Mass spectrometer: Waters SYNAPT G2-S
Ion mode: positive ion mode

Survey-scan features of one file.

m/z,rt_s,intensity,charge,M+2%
513.376,629,3.2e2,-,-
655.565,630,2.3e2,-,-
329.250,630,5.0e2,-,-
1043.351,630,2.3e2,-,-
411.298,631,3.0e2,-,-
369.242,631,2.8e2,-,-
319.225,631,2.3e2,-,-
508.002,631,3.3e2,-,-
343.224,631,3.2e2,-,-
321.240,631,2.6e2,-,-
194.119,631,4.6e2,-,-
210.186,631,2.4e2,-,-
140.003,631,4.2e2,-,-
979.316,631,2.8e2,-,-
183.114,631,2.5e2,-,-
382.254,632,5.0e2,-,-
161.060,632,4.6e2,-,-
383.224,632,2.8e2,-,-
1022.360,632,4.2e2,-,-
170.129,632,3.7e2,-,-
1021.386,633,3.8e2,-,-
159.060,633,2.8e2,-,-
343.227,633,2.8e2,-,-
345.243,634,5.1e2,-,-
302.288,634,4.5e2,-,-
411.300,634,3.8e2,-,-
259.255,634,3.1e2,-,-
978.320,634,5.7e2,1,-
502.666,634,5.1e2,-,-
490.169,634,3.2e2,-,-
1022.372,634,4.9e2,-,-
383.224,634,2.6e2,-,-
385.066,635,5.6e2,-,-
769.108,635,5.5e2,-,-
502.676,635,5.4e2,-,-
517.694,635,4.1e2,-,-
490.164,635,3.1e2,-,-
140.002,635,4.2e2,-,-
978.307,635,3.8e2,-,-
1031.351,635,3.2e2,-,-
395.286,636,2.3e2,-,-
373.307,636,4.5e2,-,-
1030.362,636,5.8e2,-,-
542.277,636,3.2e2,-,-
790.103,636,3.0e2,-,-
979.318,636,2.9e2,-,-
183.193,636,2.8e2,-,-
254.248,636,2.8e2,-,-
374.308,636,2.6e2,-,-
384.270,637,2.3e2,-,-
1043.357,637,2.8e2,-,-
513.371,637,3.4e2,-,-
1052.320,637,3.2e2,-,-
150.112,637,2.9e2,-,-
59.061,637,2.5e2,-,-
187.144,637,3.6e2,-,-
563.251,637,3.4e2,-,-
1006.336,637,2.9e2,-,-
321.241,637,2.4e2,-,-
229.086,637,2.3e2,-,-
770.130,638,2.8e2,-,-
534.651,639,4.9e2,-,-
627.532,639,3.0e2,-,-
1064.327,639,2.5e2,-,-
512.189,639,2.4e2,-,-
415.210,639,2.2e2,-,-
327.234,639,3.6e2,-,-
385.239,639,2.4e2,-,-
508.002,640,5.4e2,-,-
489.663,640,5.3e2,-,-
421.287,640,4.5e2,-,-
605.547,640,2.9e2,-,-
527.677,640,2.6e2,-,-
604.535,640,2.4e2,-,-
411.304,640,3.9e2,-,-
523.357,640,3.1e2,-,-
344.298,640,2.5e2,-,-
769.126,640,5.2e2,-,-
1004.340,640,4.3e2,-,-
526.669,640,3.8e2,2,-
517.696,641,4.5e2,-,-
263.237,641,4.3e2,-,-
395.291,641,3.1e2,-,-
285.294,641,2.9e2,-,-
603.532,641,4.4e2,-,-
1074.319,641,3.9e2,-,-
385.565,641,3.6e2,-,-
383.222,641,3.4e2,-,-
1052.317,641,3.0e2,-,-
183.114,641,2.6e2,-,-
1022.363,641,3.5e2,1,-
230.251,641,3.5e2,-,-
1033.351,641,3.2e2,-,-
503.174,641,3.1e2,-,-
530.162,641,3.0e2,-,-
140.005,641,2.6e2,-,-
194.119,641,3.7e2,-,-
631.553,641,2.5e2,-,-
517.183,641,2.5e2,-,-
1005.330,641,2.2e2,-,-
